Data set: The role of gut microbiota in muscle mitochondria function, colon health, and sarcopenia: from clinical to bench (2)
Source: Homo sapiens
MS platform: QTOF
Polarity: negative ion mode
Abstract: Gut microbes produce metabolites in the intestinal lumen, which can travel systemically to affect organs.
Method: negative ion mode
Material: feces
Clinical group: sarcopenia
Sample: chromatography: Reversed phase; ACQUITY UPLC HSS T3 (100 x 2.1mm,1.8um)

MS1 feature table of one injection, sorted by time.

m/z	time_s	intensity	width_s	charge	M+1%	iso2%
983.989	619	2.9e2	23	-	-	-
612.893	621	3.5e2	37	-	-	-
389.246	623	7.4e2	4	-	-	-
413.289	623	5.8e2	3	-	-	-
333.219	623	5.0e2	3	-	-	-
337.250	625	4.4e2	3	-	-	-
101.925	626	3.6e2	6	-	-	-
249.963	627	3.2e2	6	-	-	-
253.793	627	6.9e2	22	-	-	-
96.959	628	2.5e2	6	-	-	-
155.865	628	4.7e2	30	-	-	-
114.990	629	3.3e2	26	-	-	-
431.312	630	4.3e2	2	-	-	-
277.216	630	1.1e3	3	-	-	-
786.838	630	3.1e2	5	-	-	-
227.201	631	4.9e2	3	-	-	-
156.944	631	2.8e2	4	-	-	-
160.842	631	2.4e2	4	-	-	-
255.791	632	5.1e2	30	-	-	-
373.274	633	4.2e2	2	-	-	-
248.903	633	3.3e2	5	-	-	-
334.222	634	8.2e2	4	-	-	-
225.221	634	4.2e2	3	-	-	-
235.819	635	4.1e2	9	-	-	-
307.203	636	7.2e2	4	-	-	-
138.890	637	2.7e2	7	-	-	-
227.201	638	1.2e3	3	-	-	-
521.328	639	9.1e2	8	1	39	-
101.925	639	3.4e2	9	-	-	-
983.989	640	4.6e2	56	-	-	-
174.967	641	3.1e2	5	-	-	-
599.365	646	5.3e2	14	-	-	-
138.890	646	2.8e2	8	-	-	-
786.838	646	2.6e2	9	-	-	-
101.925	646	2.6e2	5	-	-	-
311.168	648	8.8e2	17	-	-	-
159.919	649	3.2e2	3	-	-	-
253.216	650	3.6e2	2	-	-	-
153.868	651	4.2e2	10	-	-	-
195.810	652	2.8e2	5	-	-	-
365.246	652	4.1e2	2	-	-	-
248.901	652	3.8e2	5	-	-	-
174.967	656	3.3e2	35	-	-	-
155.865	657	3.6e2	4	-	-	-
241.217	658	8.4e2	4	-	-	-
284.931	658	6.5e2	105	-	-	-
253.793	658	3.7e2	13	-	-	-
770.861	660	4.1e2	179	-	-	-
505.298	660	2.9e2	6	-	-	-
316.778	660	3.1e2	7	-	-	-
469.912	661	4.1e2	7	-	-	-
199.850	662	5.9e2	29	-	-	-
1036.991	662	7.1e2	183	-	-	-
162.913	662	6.4e2	34	-	-	-
159.919	662	3.6e2	15	-	-	-
365.245	663	1.1e3	3	-	-	-
156.944	663	6.3e2	11	-	-	-
258.863	663	5.4e2	21	-	-	-
429.193	663	4.9e2	2	-	-	-
379.157	663	3.8e2	2	-	-	-
101.925	663	3.8e2	4	-	-	-
391.261	663	3.2e2	2	-	-	-
84.938	664	4.7e2	8	-	-	-
113.926	664	4.8e2	34	-	-	-
241.216	666	4.8e2	2	-	-	-
268.953	666	1.0e3	153	-	-	-
299.906	668	3.0e2	4	-	-	-
364.938	668	7.1e2	134	-	-	-
114.989	669	3.1e2	4	-	-	-
159.920	670	2.8e2	7	-	-	-
155.865	674	5.0e2	4	-	-	-
253.793	674	4.0e2	7	-	-	-
325.183	674	1.2e3	22	-	-	-
153.868	675	4.8e2	11	-	-	-
110.984	675	9.3e2	157	-	-	-
363.941	675	8.9e2	146	-	-	-
612.893	676	3.9e2	97	-	-	-
465.302	678	7.0e2	39	-	-	-
146.966	678	3.3e2	9	-	-	-
786.838	681	3.4e2	4	-	-	-
79.958	682	3.3e2	4	-	-	-
156.944	683	3.9e2	4	-	-	-
158.908	685	4.2e2	6	-	-	-
190.944	685	3.2e2	6	-	-	-
114.989	686	3.1e2	6	-	-	-
146.966	688	3.5e2	5	-	-	-
339.199	689	4.6e2	18	-	-	-
628.869	689	2.7e2	4	-	-	-
60.988	691	5.6e2	111	-	-	-
138.890	691	4.3e2	8	-	-	-
159.920	692	4.1e2	4	-	-	-
190.944	692	3.4e2	4	-	-	-
160.939	693	3.8e2	5	-	-	-
84.938	693	3.6e2	5	-	-	-
113.926	693	3.7e2	3	-	-	-
500.912	694	4.9e2	155	-	-	-
97.931	694	4.0e2	8	-	-	-
156.944	694	6.4e2	9	-	-	-
520.908	695	9.6e2	156	-	-	-
650.865	695	5.4e2	193	-	-	-
79.958	696	3.5e2	12	-	-	-
983.989	697	3.7e2	4	-	-	-
325.183	697	4.1e2	5	-	-	-
339.199	698	2.9e2	3	-	-	-
97.931	699	3.2e2	8	-	-	-
114.990	700	3.3e2	17	-	-	-
529.866	701	6.0e2	134	-	-	-
160.938	701	4.9e2	9	-	-	-
786.838	701	3.1e2	27	-	-	-
216.854	702	4.6e2	2	-	-	-
146.966	702	4.0e2	12	-	-	-
340.866	702	3.1e2	2	-	-	-
393.892	702	1.3e3	181	-	-	-
381.172	702	1.0e3	3	-	-	-
138.890	703	3.8e2	5	-	-	-
634.888	703	5.6e2	109	-	-	-
768.861	703	4.5e2	258	-	-	-
84.939	705	2.8e2	7	-	-	-
514.891	706	1.0e3	167	-	-	-
282.251	712	5.0e2	19	-	-	-
197.962	716	3.8e2	14	-	-	-
226.977	716	7.3e2	73	-	-	-
174.967	717	3.7e2	35	-	-	-
983.990	717	2.8e2	12	-	-	-
204.970	721	5.6e2	116	-	-	-
156.944	724	6.9e2	4	-	-	-
294.913	724	4.8e2	2	-	-	-
197.962	724	1.2e3	2	-	-	-
103.977	724	9.8e2	4	-	-	-
201.905	724	8.3e2	2	-	-	-
119.947	724	7.9e2	1	-	-	-
79.958	724	6.9e2	4	-	-	-
97.931	724	5.4e2	2	-	-	-
485.280	724	4.6e2	2	-	-	-
84.938	724	3.7e2	2	-	-	-
308.136	725	5.6e2	4	-	-	-
101.002	725	1.4e3	3	-	-	-
445.253	726	1.0e3	2	-	-	-
255.232	726	9.1e2	5	-	-	-
493.291	726	7.7e2	4	-	-	-
337.235	726	5.1e2	2	-	-	-
509.285	726	4.5e2	3	-	-	-
320.996	726	9.0e2	2	-	-	-
467.278	726	6.2e2	4	-	-	-
283.262	726	2.9e2	3	-	-	-
269.248	727	1.0e3	6	-	-	-
365.030	727	9.7e2	2	-	-	-
201.957	728	8.0e2	2	-	-	-
441.016	728	1.3e3	3	1	35	-
157.035	728	1.3e3	3	-	-	-
346.011	728	8.3e2	2	-	-	-
397.008	728	7.3e2	2	-	-	-
538.995	728	5.6e2	8	-	-	-
316.978	728	4.4e2	9	-	-	-
254.997	728	4.1e2	8	-	-	-
439.237	728	3.6e2	3	-	-	-
599.005	729	1.0e3	2	-	-	-
756.993	729	7.0e2	2	-	-	-
674.991	729	1.2e3	2	-	-	-
536.972	729	1.1e3	4	-	-	-
676.988	729	5.0e2	2	-	-	-
412.986	729	4.4e2	5	-	-	-
618.975	729	4.1e2	3	-	-	-
520.995	729	3.8e2	2	-	-	-
774.968	729	3.2e2	2	-	-	-
772.970	730	1.2e3	3	-	-	-
848.956	730	9.5e2	2	-	-	-
632.955	730	9.3e2	4	-	-	-
790.944	730	7.2e2	3	-	-	-
334.974	730	6.4e2	8	-	-	-
694.959	730	6.2e2	3	-	-	-
710.936	730	6.0e2	3	-	-	-
129.024	730	5.4e2	4	-	-	-
930.958	730	4.0e2	2	-	-	-
396.958	730	4.0e2	4	-	-	-
652.923	730	3.7e2	4	-	-	-
202.987	730	3.7e2	5	-	-	-
708.942	730	1.0e3	4	-	-	-
570.921	730	5.3e2	2	-	-	-
568.925	730	5.3e2	3	-	-	-
792.940	730	4.0e2	2	-	-	-
981.016	730	4.0e2	15	-	-	-
634.951	730	3.6e2	4	-	-	-
492.960	730	3.6e2	2	-	-	-
156.982	731	8.7e2	7	-	-	-
377.966	731	8.6e2	11	-	-	-
174.992	731	7.5e2	8	-	-	-
238.969	731	6.7e2	6	-	-	-
414.928	731	6.1e2	5	-	-	-
554.944	731	5.7e2	4	-	-	-
415.907	731	4.5e2	6	-	-	-
388.888	731	4.0e2	5	-	-	-
650.931	731	3.6e2	3	-	-	-
476.962	731	3.4e2	5	-	-	-
510.908	731	3.2e2	5	-	-	-
474.966	731	9.6e2	6	-	-	-
270.974	731	9.4e2	13	-	-	-
212.927	731	8.4e2	8	-	-	-
175.963	731	7.4e2	6	-	-	-
368.922	731	7.0e2	6	-	-	-
413.913	731	5.3e2	7	-	-	-
386.891	731	4.7e2	5	-	-	-
372.885	731	4.3e2	9	-	-	-
428.963	731	4.1e2	4	-	-	-
389.968	731	3.6e2	3	-	-	-
221.025	731	3.5e2	6	-	-	-
176.985	732	6.6e2	14	-	-	-
131.972	732	6.1e2	5	-	-	-
240.968	732	3.3e2	3	-	-	-
210.930	733	1.3e3	9	-	-	-
190.981	733	4.1e2	8	-	-	-
352.942	733	3.9e2	9	-	-	-
239.946	733	3.8e2	7	-	-	-
237.950	733	1.1e3	8	-	-	-
381.958	734	4.6e2	8	-	-	-
231.978	734	4.4e2	8	-	-	-
352.917	735	1.0e3	9	-	-	-
204.000	735	1.0e3	6	-	-	-
379.962	735	7.8e2	10	-	-	-
361.988	735	6.6e2	9	-	-	-
370.889	735	5.7e2	6	-	-	-
107.928	735	2.9e2	4	-	-	-
119.037	735	2.6e2	3	-	-	-
103.977	736	6.4e2	5	-	-	-
186.886	736	4.8e2	7	-	-	-
194.879	736	3.9e2	3	-	-	-
212.902	736	6.3e2	8	-	-	-
350.947	736	4.7e2	11	-	-	-
150.938	737	5.1e2	15	-	-	-
214.896	737	5.0e2	10	-	-	-
61.989	737	1.2e3	7	-	-	-
276.930	737	6.1e2	8	-	-	-
274.917	737	5.8e2	10	-	-	-
188.883	737	4.4e2	6	-	-	-
215.901	737	4.2e2	4	-	-	-
242.919	737	3.3e2	2	-	-	-
129.870	738	5.3e2	6	-	-	-
178.951	738	5.1e2	8	-	-	-
213.906	738	5.1e2	5	-	-	-
101.002	738	3.8e2	7	-	-	-
146.966	738	1.2e3	5	-	-	-
254.949	738	1.0e3	9	-	-	-
240.924	738	7.9e2	5	-	-	-
148.968	738	5.5e2	21	-	-	-
114.949	738	3.0e2	4	-	-	-
206.975	739	5.2e2	4	-	-	-
143.868	740	1.4e3	5	-	-	-
145.865	740	1.1e3	3	-	-	-
194.956	740	9.6e2	8	-	-	-
216.880	740	9.4e2	3	-	-	-
191.858	740	9.3e2	5	-	-	-
170.833	740	6.6e2	4	-	-	-
168.835	740	4.4e2	4	-	-	-
147.861	740	4.1e2	3	-	-	-
172.830	740	3.4e2	3	-	-	-
189.861	740	1.0e3	4	-	-	-
177.913	740	7.5e2	4	-	-	-
218.876	740	5.4e2	3	-	-	-
172.882	741	6.0e2	14	-	-	-
168.913	741	1.1e3	6	-	-	-
166.835	741	8.2e2	6	-	-	-
259.815	741	8.1e2	2	-	-	-
182.930	741	4.0e2	8	-	-	-
154.868	741	3.2e2	3	-	-	-
190.852	742	1.0e3	4	-	-	-
94.981	742	6.3e2	3	-	-	-
144.870	742	4.7e2	2	-	-	-
196.811	742	4.3e2	11	-	-	-
193.815	742	1.0e3	6	-	-	-
955.968	742	7.7e2	6	-	-	-
92.929	742	6.4e2	5	-	-	-
170.909	742	6.3e2	9	-	-	-
198.808	742	5.9e2	20	-	-	-
173.886	742	5.6e2	3	-	-	-
146.866	742	5.1e2	2	-	-	-
94.925	742	4.2e2	2	-	-	-
253.846	742	3.4e2	5	-	-	-
171.889	743	8.6e2	4	-	-	-
226.827	743	3.8e2	3	-	-	-
174.886	743	3.4e2	3	-	-	-
294.853	743	3.3e2	5	-	-	-
97.932	743	9.0e2	12	-	-	-
241.793	744	7.6e2	10	-	-	-
216.854	744	7.2e2	9	-	-	-
208.825	744	3.5e2	9	-	-	-
217.870	744	4.9e2	9	-	-	-
245.895	745	1.1e3	5	-	-	-
216.880	745	5.1e2	8	-	-	-
115.921	745	5.0e2	12	-	-	-
134.867	745	4.4e2	14	-	-	-
200.905	745	4.2e2	15	-	-	-
222.952	745	1.3e3	15	-	-	-
197.930	745	4.7e2	13	-	-	-
97.960	745	3.4e2	10	-	-	-
277.892	745	3.3e2	2	-	-	-
243.790	746	5.4e2	11	-	-	-
201.834	746	4.2e2	10	-	-	-
218.873	746	3.8e2	9	-	-	-
201.905	747	3.6e2	12	-	-	-
179.910	747	3.6e2	4	-	-	-
280.866	747	3.3e2	6	-	-	-
177.913	747	7.2e2	6	-	-	-
141.937	747	3.2e2	4	-	-	-
268.953	747	3.1e2	3	-	-	-
59.015	748	3.3e2	4	-	-	-
141.017	748	5.2e2	11	-	-	-
178.951	748	3.2e2	4	-	-	-
203.832	748	2.4e2	6	-	-	-
146.966	750	1.3e3	15	-	-	-
201.889	750	3.5e2	8	-	-	-
173.013	751	2.8e2	7	-	-	-
983.990	752	3.6e2	22	-	-	-
189.860	752	2.5e2	5	-	-	-
173.886	754	3.6e2	7	-	-	-
198.907	754	9.9e2	16	-	-	-
179.842	754	8.6e2	12	-	-	-
92.929	754	3.5e2	4	-	-	-
184.885	754	3.3e2	7	-	-	-
297.731	754	2.8e2	3	-	-	-
119.947	755	5.6e2	21	-	-	-
163.840	755	2.6e2	6	-	-	-
125.874	755	9.5e2	11	-	-	-
223.848	755	8.9e2	12	-	-	-
127.871	756	6.6e2	10	-	-	-
177.845	756	8.4e2	12	-	-	-
196.811	757	3.8e2	7	-	-	-
181.839	757	3.5e2	7	-	-	-
190.853	757	3.1e2	3	-	-	-
122.894	758	5.6e2	13	-	-	-
226.824	758	2.5e2	4	-	-	-
181.937	759	4.3e2	16	-	-	-
374.805	760	5.6e2	26	-	-	-
305.797	760	2.4e2	6	-	-	-
196.885	761	6.8e2	9	-	-	-
332.837	761	4.8e2	2	-	-	-
87.926	761	4.5e2	26	-	-	-
352.823	762	1.1e3	18	-	-	-
163.888	762	3.2e2	5	-	-	-
276.917	762	3.1e2	2	-	-	-
195.877	762	3.0e2	5	-	-	-
472.771	762	3.4e2	12	-	-	-
336.857	763	5.8e2	17	-	-	-
259.838	763	4.6e2	7	-	-	-
384.760	763	5.1e2	19	-	-	-
346.814	763	5.0e2	23	-	-	-
115.921	763	4.3e2	8	-	-	-
257.924	763	4.3e2	16	-	-	-
196.924	763	4.2e2	8	-	-	-
157.863	763	3.3e2	4	-	-	-
234.871	763	3.2e2	5	-	-	-
179.882	764	1.1e3	14	-	-	-
272.829	764	3.8e2	24	-	-	-
152.917	764	7.2e2	14	-	-	-
243.845	764	6.1e2	22	-	-	-
238.887	765	7.3e2	12	-	-	-
314.874	765	5.9e2	21	-	-	-
450.789	765	4.1e2	16	-	-	-
250.847	765	3.9e2	12	-	-	-
332.838	765	3.4e2	5	-	-	-
218.887	765	5.3e2	12	-	-	-
212.901	765	3.7e2	16	-	-	-
265.918	766	3.5e2	6	-	-	-
248.845	766	6.4e2	24	-	-	-
368.790	766	5.1e2	20	-	-	-
270.829	767	1.1e3	25	1	28	-
218.904	767	5.2e2	17	-	-	-
135.916	767	4.0e2	9	-	-	-
983.989	767	3.1e2	3	-	-	-
406.743	767	2.8e2	4	-	-	-
178.951	768	1.2e3	25	-	-	-
150.938	768	7.6e2	21	-	-	-
503.702	768	4.7e2	16	-	-	-
113.989	768	3.6e2	14	-	-	-
238.886	769	5.5e2	9	-	-	-
245.843	769	4.4e2	21	-	-	-
390.772	769	3.9e2	20	-	-	-
95.952	769	3.4e2	14	-	-	-
287.831	769	5.7e2	28	-	-	-
118.942	770	4.0e2	5	-	-	-
281.248	770	3.1e2	4	-	-	-
367.788	770	5.5e2	24	-	-	-
405.827	772	4.3e2	12	-	-	-
209.903	772	2.6e2	2	-	-	-
196.924	773	3.7e2	4	-	-	-
180.831	774	4.3e2	46	-	-	-
271.836	775	3.0e2	3	-	-	-
178.963	775	5.0e2	21	-	-	-
245.863	775	4.9e2	11	-	-	-
329.841	776	6.3e2	32	-	-	-
157.863	776	4.0e2	16	-	-	-
257.923	776	3.3e2	4	-	-	-
255.232	776	3.2e2	22	-	-	-
118.942	776	2.7e2	4	-	-	-
389.769	777	6.9e2	28	-	-	-
983.990	778	2.5e2	4	-	-	-
183.877	779	4.3e2	54	-	-	-
390.775	779	2.8e2	5	-	-	-
223.822	779	3.3e2	3	-	-	-
281.247	779	2.8e2	6	-	-	-
305.797	780	5.2e2	42	-	-	-
